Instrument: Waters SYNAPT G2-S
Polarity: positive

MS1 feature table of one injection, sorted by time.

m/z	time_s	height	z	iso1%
293.138	204	2.1e3	-	-
197.081	204	2.0e3	-	-
504.207	204	1.3e3	-	-
282.181	204	1.2e3	-	-
311.148	204	8.8e2	-	-
212.128	204	5.3e2	-	-
279.170	204	5.1e2	-	-
193.119	204	4.3e2	-	-
399.163	204	4.3e2	-	-
130.065	205	3.3e3	-	-
165.091	205	1.6e3	-	-
176.071	205	1.3e3	-	-
197.117	205	1.2e3	-	-
282.167	205	3.9e2	-	-
238.105	206	6.8e3	1	11
141.091	206	5.7e3	-	-
193.086	206	2.7e3	-	-
170.118	206	1.8e3	-	-
216.122	206	1.6e3	-	-
254.071	206	1.5e3	-	-
198.113	206	1.2e3	-	-
151.076	206	6.3e2	-	-
224.129	206	5.0e2	-	-
131.086	206	4.3e2	-	-
508.180	207	2.3e3	-	-
229.122	207	2.3e3	-	-
247.133	207	2.2e3	-	-
219.138	207	1.1e3	-	-
315.123	207	1.1e3	-	-
173.133	207	5.9e2	-	-
256.134	207	4.4e2	-	-
180.103	207	3.9e2	-	-
234.148	208	6.2e3	1	15
233.141	208	4.5e3	-	-
356.243	208	1.3e3	-	-
188.107	208	1.0e3	-	-
181.086	208	9.4e2	-	-
145.087	208	7.8e2	-	-
406.226	208	5.7e2	-	-
252.121	208	5.7e2	-	-
144.992	208	3.8e2	-	-
209.117	209	6.3e3	1	12
235.133	209	4.4e3	1	20
218.079	209	2.9e3	-	-
106.065	209	2.7e3	-	-
173.083	209	2.4e3	-	-
218.118	209	1.8e3	-	-
172.076	209	1.7e3	-	-
122.096	209	1.5e3	-	-
168.102	209	1.4e3	-	-
234.043	209	1.3e3	-	-
186.091	209	1.1e3	-	-
144.081	209	1.0e3	-	-
217.123	209	8.2e2	-	-
342.054	209	7.1e2	-	-
132.080	209	6.5e2	-	-
385.183	210	1.5e3	-	-
147.044	210	1.0e3	-	-
195.100	210	1.0e3	-	-
205.085	210	8.9e2	-	-
374.250	210	5.5e2	-	-
162.022	212	3.8e3	-	-
354.136	212	3.0e3	-	-
374.255	212	9.8e2	-	-
252.160	212	9.6e2	-	-
257.076	212	9.3e2	-	-
142.069	212	8.0e2	-	-
353.129	212	6.4e2	-	-
163.076	212	5.6e2	-	-
248.130	212	5.6e2	-	-
413.143	212	5.4e2	-	-
344.153	212	5.2e2	-	-
519.113	213	7.2e3	1	25
256.154	213	6.6e3	1	11
271.060	213	2.3e3	-	-
278.137	213	2.0e3	1	15
238.144	213	1.9e3	1	15
344.196	213	1.8e3	-	-
135.117	213	1.4e3	-	-
181.122	213	1.2e3	-	-
163.112	213	1.1e3	1	16
210.148	213	6.8e2	-	-
121.101	213	6.8e2	-	-
156.065	213	6.3e2	-	-
351.182	213	5.9e2	-	-
441.118	213	5.6e2	-	-
158.096	213	5.5e2	-	-
248.128	213	5.1e2	-	-
169.122	213	3.8e2	-	-
133.101	214	7.8e3	1	10
211.169	214	7.0e3	1	16
193.159	214	6.3e3	1	13
425.154	214	4.5e3	-	-
369.191	214	4.0e3	1	22
119.085	214	3.5e3	1	9
387.201	214	2.9e3	-	-
404.228	214	2.3e3	-	-
233.151	214	1.2e3	-	-
523.116	214	1.2e3	-	-
225.106	214	5.7e2	-	-
